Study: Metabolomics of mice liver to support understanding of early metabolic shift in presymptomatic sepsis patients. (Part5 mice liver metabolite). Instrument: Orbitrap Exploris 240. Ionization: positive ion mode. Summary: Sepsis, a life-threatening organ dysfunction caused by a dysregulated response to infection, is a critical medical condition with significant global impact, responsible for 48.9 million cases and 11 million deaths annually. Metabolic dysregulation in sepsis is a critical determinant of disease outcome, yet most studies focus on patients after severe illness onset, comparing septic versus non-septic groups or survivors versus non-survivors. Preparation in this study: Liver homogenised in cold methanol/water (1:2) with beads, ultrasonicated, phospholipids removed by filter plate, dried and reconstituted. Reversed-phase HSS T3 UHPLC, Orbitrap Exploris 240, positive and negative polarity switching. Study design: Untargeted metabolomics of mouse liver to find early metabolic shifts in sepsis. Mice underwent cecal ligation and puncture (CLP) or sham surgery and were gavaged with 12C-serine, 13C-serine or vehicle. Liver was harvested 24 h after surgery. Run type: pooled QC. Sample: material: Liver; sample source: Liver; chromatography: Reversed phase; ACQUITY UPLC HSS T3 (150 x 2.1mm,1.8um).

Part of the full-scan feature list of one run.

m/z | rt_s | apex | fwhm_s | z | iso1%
432.224 | 322 | 2.1e5 | 3 | - | -
293.113 | 322 | 1.9e5 | 3 | - | -
723.415 | 322 | 1.7e5 | 2 | - | -
425.238 | 322 | 1.7e5 | 4 | - | -
470.309 | 322 | 1.4e5 | 3 | - | -
352.198 | 322 | 1.1e6 | 3 | - | -
441.251 | 322 | 1.0e6 | 3 | 2 | 44
389.170 | 322 | 2.1e5 | 3 | - | -
388.667 | 322 | 1.6e5 | 3 | - | -
303.145 | 323 | 6.9e5 | 3 | 1 | 15
276.180 | 323 | 4.7e5 | 3 | - | -
373.219 | 323 | 4.7e5 | 3 | - | -
250.144 | 323 | 2.8e5 | 7 | 1 | 17
591.655 | 323 | 2.8e5 | 3 | 3 | 70
416.262 | 323 | 1.9e5 | 3 | - | -
421.193 | 323 | 1.3e5 | 3 | - | -
332.182 | 323 | 1.3e5 | 3 | - | -
332.170 | 324 | 7.4e5 | 3 | 1 | 16
509.272 | 324 | 4.3e5 | 3 | - | -
596.304 | 324 | 3.4e5 | 3 | 1 | 27
298.656 | 324 | 3.0e5 | 3 | - | -
230.139 | 324 | 2.5e5 | 3 | - | -
150.055 | 324 | 2.4e5 | 3 | - | -
403.219 | 324 | 2.3e5 | 3 | - | -
136.062 | 324 | 2.0e5 | 3 | - | -
276.108 | 324 | 1.9e5 | 10 | - | -
354.214 | 324 | 1.4e5 | 3 | - | -
294.181 | 324 | 9.8e5 | 3 | 1 | 15
485.359 | 325 | 1.0e6 | 3 | 1 | 29
411.745 | 325 | 4.5e5 | 3 | 2 | 45
359.265 | 325 | 2.3e5 | 3 | - | -
76.039 | 326 | 4.9e5 | 3 | - | -
146.081 | 326 | 4.0e5 | 3 | - | -
278.117 | 326 | 2.4e5 | 2 | - | -
407.229 | 326 | 1.6e5 | 5 | 1 | 40
494.746 | 326 | 6.9e5 | 5 | 2 | 50
235.111 | 326 | 4.6e5 | 3 | - | -
144.066 | 326 | 3.4e5 | 3 | - | -
282.142 | 326 | 1.3e5 | 3 | - | -
318.202 | 327 | 1.2e6 | 3 | 1 | 15
147.047 | 327 | 1.0e6 | 3 | - | -
104.053 | 327 | 8.9e5 | 3 | - | -
268.669 | 327 | 5.1e5 | 3 | 2 | 24
167.082 | 327 | 3.1e5 | 3 | - | -
241.118 | 327 | 2.8e5 | 3 | - | -
199.144 | 327 | 2.5e5 | 3 | - | -
298.115 | 327 | 2.4e5 | 3 | - | -
441.191 | 327 | 1.2e5 | 3 | - | -
430.225 | 328 | 7.0e5 | 4 | 2 | 48
252.109 | 328 | 6.6e5 | 4 | 1 | 9
443.279 | 328 | 2.0e5 | 3 | 2 | 52
365.720 | 328 | 1.6e5 | 3 | - | -
445.276 | 328 | 1.3e5 | 3 | - | -
288.203 | 328 | 8.6e5 | 3 | 1 | 12
281.113 | 328 | 5.1e5 | 3 | - | -
451.237 | 328 | 4.9e5 | 3 | 2 | 43
551.319 | 328 | 4.5e5 | 3 | 1 | 29
465.293 | 328 | 4.5e5 | 3 | 2 | 52
265.195 | 328 | 2.2e5 | 3 | - | -
247.129 | 328 | 1.7e5 | 3 | - | -
501.253 | 329 | 1.2e6 | 3 | 2 | 54
361.198 | 329 | 2.9e5 | 3 | - | -
489.778 | 329 | 2.1e5 | 4 | 2 | 51
334.504 | 329 | 2.0e5 | 3 | - | -
340.198 | 329 | 1.8e5 | 3 | - | -
386.186 | 329 | 1.3e5 | 3 | - | -
239.149 | 330 | 2.2e5 | 3 | - | -
414.264 | 330 | 1.7e5 | 3 | - | -
161.092 | 330 | 1.3e5 | 2 | - | -
267.098 | 330 | 9.0e5 | 3 | - | -
252.159 | 330 | 7.7e5 | 6 | 1 | 15
288.192 | 330 | 5.9e5 | 3 | - | -
432.224 | 330 | 3.8e5 | 3 | - | -
332.170 | 330 | 3.8e5 | 3 | - | -
120.044 | 330 | 2.9e5 | 3 | - | -
554.782 | 330 | 2.8e5 | 3 | 2 | 65
274.140 | 330 | 2.7e5 | 3 | - | -
310.140 | 330 | 2.1e5 | 3 | - | -
133.061 | 330 | 2.0e5 | 2 | - | -
320.174 | 330 | 2.0e5 | 3 | - | -
362.191 | 330 | 1.4e5 | 3 | - | -
289.079 | 330 | 1.2e5 | 3 | - | -
157.110 | 331 | 1.0e6 | 3 | - | -
274.061 | 331 | 9.0e5 | 3 | 1 | 12
484.756 | 331 | 7.9e5 | 3 | 2 | 50
664.172 | 331 | 6.5e5 | 3 | - | -
401.185 | 331 | 5.5e5 | 3 | - | -
156.104 | 331 | 5.4e5 | 3 | - | -
219.134 | 331 | 5.0e5 | 3 | - | -
137.087 | 331 | 4.2e5 | 3 | - | -
304.176 | 331 | 2.8e5 | 4 | - | -
303.166 | 331 | 2.6e5 | 3 | - | -
667.334 | 331 | 2.5e5 | 3 | - | -
459.256 | 331 | 2.4e5 | 3 | - | -
138.093 | 331 | 1.9e5 | 3 | - | -
439.241 | 331 | 1.7e5 | 4 | - | -
325.148 | 331 | 1.6e5 | 3 | - | -
666.175 | 331 | 1.4e5 | 3 | - | -
279.137 | 331 | 1.3e5 | 5 | - | -
370.208 | 331 | 1.3e5 | 3 | - | -
354.115 | 331 | 1.2e5 | 3 | - | -
274.212 | 332 | 1.4e6 | 3 | 1 | 13
265.079 | 332 | 7.1e5 | 3 | - | -
502.262 | 332 | 5.0e5 | 2 | - | -
231.134 | 332 | 4.7e5 | 3 | - | -
126.118 | 332 | 4.2e5 | 3 | - | -
175.134 | 332 | 3.2e5 | 3 | - | -
543.798 | 332 | 2.4e5 | 3 | 2 | 41
542.845 | 332 | 1.7e5 | 2 | 2 | 52
109.092 | 332 | 1.6e5 | 3 | - | -
104.053 | 332 | 7.8e5 | 3 | - | -
360.214 | 332 | 7.3e5 | 3 | 2 | 35
276.155 | 332 | 5.3e5 | 3 | - | -
529.832 | 332 | 4.2e5 | 3 | 2 | 58
298.137 | 332 | 3.6e5 | 3 | - | -
187.108 | 332 | 2.9e5 | 3 | - | -
544.769 | 332 | 2.6e5 | 3 | - | -
100.076 | 332 | 2.0e5 | 30 | - | -
567.877 | 332 | 1.5e5 | 3 | 2 | 85
302.160 | 332 | 1.4e5 | 2 | - | -
385.209 | 332 | 1.3e5 | 4 | - | -
172.124 | 332 | 1.2e5 | 3 | - | -
307.708 | 333 | 8.7e5 | 3 | 2 | 35
251.106 | 333 | 6.8e5 | 3 | - | -
171.113 | 333 | 3.6e5 | 3 | - | -
667.842 | 333 | 3.2e5 | 3 | 2 | 73
280.669 | 333 | 3.2e5 | 3 | - | -
606.328 | 333 | 2.1e5 | 3 | 2 | 57
389.252 | 333 | 2.0e5 | 2 | - | -
710.850 | 333 | 1.7e5 | 3 | 2 | 79
395.229 | 333 | 1.4e5 | 3 | - | -
373.281 | 334 | 1.4e6 | 3 | 1 | 18
233.150 | 334 | 1.3e6 | 3 | 1 | 12
215.139 | 334 | 6.4e5 | 26 | - | -
421.256 | 334 | 3.7e5 | 3 | 1 | 27
331.234 | 334 | 2.7e5 | 3 | - | -
246.145 | 334 | 2.6e5 | 4 | - | -
209.102 | 334 | 2.5e5 | 4 | - | -
134.081 | 334 | 2.1e5 | 3 | - | -
317.182 | 334 | 1.9e5 | 3 | - | -
474.304 | 334 | 1.4e5 | 3 | - | -
157.097 | 334 | 1.3e5 | 3 | - | -
268.127 | 334 | 1.3e5 | 3 | - | -
188.068 | 334 | 1.4e6 | 3 | - | -
149.060 | 334 | 1.1e6 | 3 | 1 | 9
266.011 | 334 | 8.0e5 | 3 | 1 | 13
131.049 | 334 | 6.6e5 | 3 | - | -
369.175 | 334 | 6.5e5 | 3 | - | -
385.085 | 334 | 5.0e5 | 3 | - | -
103.054 | 334 | 3.2e5 | 3 | - | -
487.257 | 334 | 2.8e5 | 3 | 2 | 47
375.224 | 334 | 2.3e5 | 2 | - | -
208.133 | 334 | 2.1e5 | 5 | - | -
107.049 | 334 | 1.8e5 | 3 | - | -
542.275 | 334 | 1.6e5 | 3 | 2 | 64
352.214 | 334 | 1.6e5 | 3 | - | -
304.187 | 334 | 1.5e5 | 3 | - | -
88.968 | 334 | 1.4e5 | 109 | - | -
167.083 | 334 | 1.3e5 | 3 | - | -
413.124 | 334 | 1.2e5 | 3 | - | -
485.308 | 335 | 5.1e5 | 3 | 1 | 23
349.154 | 335 | 4.1e5 | 3 | - | -
437.214 | 335 | 3.6e5 | 3 | 2 | 48
373.256 | 335 | 3.3e5 | 3 | - | -
150.058 | 335 | 2.3e5 | 3 | - | -
247.111 | 335 | 1.9e5 | 10 | - | -
418.753 | 336 | 1.2e6 | 3 | 2 | 47
384.772 | 336 | 2.5e5 | 3 | 2 | 37
271.109 | 336 | 1.9e5 | 3 | - | -
643.391 | 336 | 7.1e5 | 3 | 2 | 70
429.263 | 336 | 3.8e5 | 3 | 3 | 83
508.261 | 336 | 2.2e5 | 3 | 1 | 19
568.297 | 336 | 2.0e5 | 3 | 2 | 53
300.217 | 336 | 1.9e5 | 2 | - | -
555.307 | 336 | 1.9e5 | 3 | - | -
221.170 | 336 | 1.7e5 | 2 | - | -
204.087 | 336 | 1.2e5 | 3 | - | -
213.160 | 337 | 4.3e5 | 3 | - | -
310.174 | 337 | 2.3e5 | 3 | - | -
359.104 | 337 | 2.3e5 | 3 | - | -
542.330 | 337 | 1.5e5 | 3 | - | -
360.167 | 337 | 1.3e5 | 3 | - | -
306.112 | 338 | 1.4e6 | 3 | 1 | 14
570.325 | 338 | 1.3e6 | 3 | 1 | 28
260.160 | 338 | 1.1e6 | 3 | 1 | 12
485.358 | 338 | 1.1e6 | 3 | 1 | 27
476.271 | 338 | 7.5e5 | 3 | 1 | 22
328.094 | 338 | 6.0e5 | 3 | - | -
522.303 | 338 | 5.7e5 | 3 | - | -
311.687 | 338 | 3.7e5 | 3 | 2 | 42
338.859 | 338 | 3.3e5 | 3 | 3 | 59
631.791 | 338 | 2.8e5 | 3 | 2 | 71
357.866 | 338 | 2.6e5 | 3 | 3 | 75
282.142 | 338 | 2.4e5 | 3 | - | -
242.150 | 338 | 2.3e5 | 3 | - | -
409.245 | 338 | 2.3e5 | 3 | - | -
222.149 | 338 | 2.3e5 | 4 | - | -
261.655 | 338 | 2.1e5 | 3 | - | -
536.295 | 338 | 1.8e5 | 3 | 2 | 42
416.262 | 338 | 1.7e5 | 3 | - | -
